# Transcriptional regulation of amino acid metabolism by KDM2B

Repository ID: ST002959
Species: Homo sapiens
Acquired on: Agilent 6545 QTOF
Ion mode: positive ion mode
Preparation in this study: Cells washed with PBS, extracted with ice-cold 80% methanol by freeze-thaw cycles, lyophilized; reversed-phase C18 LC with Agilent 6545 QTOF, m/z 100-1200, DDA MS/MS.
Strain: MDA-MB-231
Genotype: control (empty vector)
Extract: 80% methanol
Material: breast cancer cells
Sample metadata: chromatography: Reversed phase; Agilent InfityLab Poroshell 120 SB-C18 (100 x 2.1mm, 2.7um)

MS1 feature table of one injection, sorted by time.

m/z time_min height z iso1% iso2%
307.2007 16.53 1.7e5 1 25 -
301.2151 16.53 1.6e5 - - -
329.3518 16.55 1.6e5 - - -
484.3841 16.57 5.3e5 1 27 -
290.2681 16.59 5.1e5 - - -
528.4103 16.59 4.5e5 1 30 -
339.2064 16.59 2.8e5 1 24 -
237.2206 16.59 2.4e5 - - -
273.2420 16.59 1.9e5 - - -
468.3070 16.60 9.8e5 1 25 7
358.3666 16.61 4.2e5 - - -
386.3254 16.61 3.3e5 - - -
572.4367 16.61 3.2e5 1 32 -
211.1688 16.61 2.3e5 - - -
193.1582 16.61 2.0e5 - - -
437.3730 16.61 1.6e5 - - -
226.1797 16.62 8.9e5 - - -
243.1945 16.62 5.8e5 - - -
505.1443 16.62 4.7e5 1 40 -
198.1848 16.62 4.1e5 - - -
564.4289 16.62 3.7e5 1 33 -
459.4146 16.62 3.3e5 - - -
259.1896 16.62 2.7e5 - - -
90.0917 16.62 2.1e5 - - -
408.3080 16.62 1.7e5 - - -
306.2630 16.62 1.7e5 - - -
547.3986 16.62 1.6e5 1 41 -
242.2109 16.64 9.9e5 - - -
209.1532 16.64 5.1e5 1 17 -
171.9891 16.64 2.9e5 - - -
173.1319 16.64 2.7e5 - - -
616.4623 16.64 2.6e5 1 32 -
399.3464 16.64 1.7e5 - - -
208.1691 16.64 1.6e5 - - -
315.1734 16.65 2.0e5 - - -
191.1419 16.65 1.8e5 - - -
181.1583 16.65 1.7e5 - - -
390.2843 16.66 1.2e6 - - -
141.9583 16.66 1.2e6 - - -
192.9788 16.66 6.1e5 - - -
